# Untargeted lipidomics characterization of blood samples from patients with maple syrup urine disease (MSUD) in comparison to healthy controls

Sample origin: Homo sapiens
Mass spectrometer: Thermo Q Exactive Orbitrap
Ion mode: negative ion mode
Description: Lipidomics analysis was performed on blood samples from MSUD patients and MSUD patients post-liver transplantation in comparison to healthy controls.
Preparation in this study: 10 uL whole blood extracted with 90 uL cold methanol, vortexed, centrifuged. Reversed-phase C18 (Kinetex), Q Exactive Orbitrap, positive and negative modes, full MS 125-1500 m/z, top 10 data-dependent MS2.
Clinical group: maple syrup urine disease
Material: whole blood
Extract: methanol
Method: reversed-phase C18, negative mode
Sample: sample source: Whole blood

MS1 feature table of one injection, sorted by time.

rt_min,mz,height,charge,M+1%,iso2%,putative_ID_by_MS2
0.30,606.8584,6.4e5,-,-,-,
0.30,826.8565,6.1e5,-,-,-,
0.30,376.9637,6.0e5,-,-,-,
0.30,572.8605,5.9e5,-,-,-,
0.30,294.9605,5.7e5,-,-,-,
0.30,408.9116,5.7e5,-,-,-,
0.30,794.9087,5.7e5,-,-,-,
0.30,556.8864,5.6e5,-,-,-,
0.30,768.8150,5.0e5,-,-,-,
0.30,704.8353,5.0e5,-,-,-,
0.30,714.9048,4.9e5,-,-,-,
0.30,638.8899,4.5e5,-,-,-,
0.30,506.8885,4.3e5,-,-,-,
0.30,310.9346,4.1e5,-,-,-,
0.30,524.8550,4.0e5,-,-,-,
0.30,786.8384,3.9e5,-,-,-,
0.30,850.8184,3.9e5,-,-,-,
0.30,834.8445,3.7e5,-,-,-,
0.30,828.8552,3.7e5,-,-,-,
0.30,736.8669,3.7e5,-,-,-,
0.30,892.8861,3.5e5,-,-,-,
0.30,680.9577,3.5e5,-,-,-,
0.30,572.9180,3.5e5,-,-,-,
0.30,672.8370,3.3e5,-,-,-,
0.30,588.8917,3.1e5,-,-,-,
0.30,706.8355,3.1e5,-,-,-,
0.30,622.8321,3.1e5,-,-,-,
0.30,313.1198,2.9e5,-,-,-,
0.30,540.9129,2.9e5,-,-,-,
0.30,802.8118,2.9e5,-,-,-,
0.30,656.8627,2.8e5,-,-,-,
0.30,588.8344,2.8e5,-,-,-,
0.30,866.7932,2.7e5,-,-,-,
0.30,686.8119,2.7e5,-,-,-,
0.30,778.9348,2.7e5,-,-,-,
0.30,754.8409,2.7e5,-,-,-,
0.30,698.9309,2.7e5,-,-,-,
0.30,526.8527,2.6e5,-,-,-,
0.30,278.9866,2.6e5,-,-,-,
0.30,376.9064,2.5e5,-,-,-,
0.30,924.8342,2.5e5,-,-,-,
0.30,646.7937,2.4e5,-,-,-,
0.30,770.8147,2.4e5,-,-,-,
0.30,852.8163,2.4e5,-,-,-,
0.30,884.8154,2.4e5,-,-,-,
0.30,624.8307,2.3e5,-,-,-,
0.30,574.8588,2.2e5,-,-,-,
0.32,142.9740,2.7e5,-,-,-,
0.32,227.1285,2.3e5,-,-,-,
0.34,145.0971,3.5e5,-,-,-,
0.36,144.0443,2.5e5,-,-,-,
0.38,367.1585,1.0e6,1,22,-,
0.46,369.1743,5.1e5,1,20,6,
0.55,157.1224,2.2e5,1,11,-,
0.56,201.0248,1.4e6,1,10,-,
0.58,192.0659,2.9e5,1,11,-,
0.77,248.0800,3.1e5,2,29,-,
0.82,178.0977,2.7e5,-,-,-,
0.89,171.1382,2.3e5,1,12,-,
1.01,239.0595,3.1e5,1,3,10,
1.02,223.0280,4.5e5,1,3,9,
1.17,130.0861,3.5e5,-,-,-,
1.34,130.0861,3.3e5,-,-,-,
1.45,295.2279,3.7e5,1,20,2,
1.46,265.1479,9.4e5,1,13,4,
1.48,445.1999,7.8e5,1,23,4,
1.48,376.2260,2.7e5,1,22,-,
1.50,130.0860,2.4e5,-,-,-,
1.51,297.1530,1.9e6,1,17,5,
1.53,473.2182,1.9e6,1,28,5,
1.60,130.0860,2.3e5,-,-,-,
1.63,199.1696,8.4e6,1,14,1,
1.68,295.2278,3.8e5,1,20,-,
1.70,297.2435,7.3e5,1,19,2,
1.72,311.1687,7.6e6,1,18,5,
1.72,544.2681,6.1e5,1,30,6,C26H44NO9P [M-H]-
1.72,234.9755,4.1e5,-,-,-,
1.74,235.9734,4.8e5,-,-,-,
1.75,674.1834,2.1e6,1,44,10,
1.75,674.2191,6.1e5,1,43,12,
1.76,632.1730,1.2e6,1,40,9,
1.78,619.2892,2.2e5,1,31,6,
1.82,378.2415,4.0e6,1,19,3,
1.82,225.1855,7.6e5,1,16,1,
1.84,271.2279,3.4e5,1,18,-,
1.85,526.3149,1.1e6,1,27,6,
1.85,600.3309,2.6e5,1,32,7,
1.86,293.1793,4.1e5,1,14,4,
1.89,325.1842,9.8e6,1,20,4,C18H29O3S-
1.89,498.2625,3.0e5,1,27,-,
1.93,380.2572,1.5e6,1,20,3,
1.94,552.3308,7.1e5,1,27,5,
1.94,275.2017,3.9e5,1,22,-,
1.98,522.2836,4.3e5,1,27,-,C24H45NO9P-
1.99,482.3486,6.2e5,1,30,7,
2.00,251.2014,3.5e5,1,19,-,
2.01,626.3464,4.3e5,1,33,8,
2.01,409.2360,2.8e5,1,21,-,
2.02,540.3306,3.5e5,1,30,-,
2.03,339.1997,8.7e6,1,20,5,
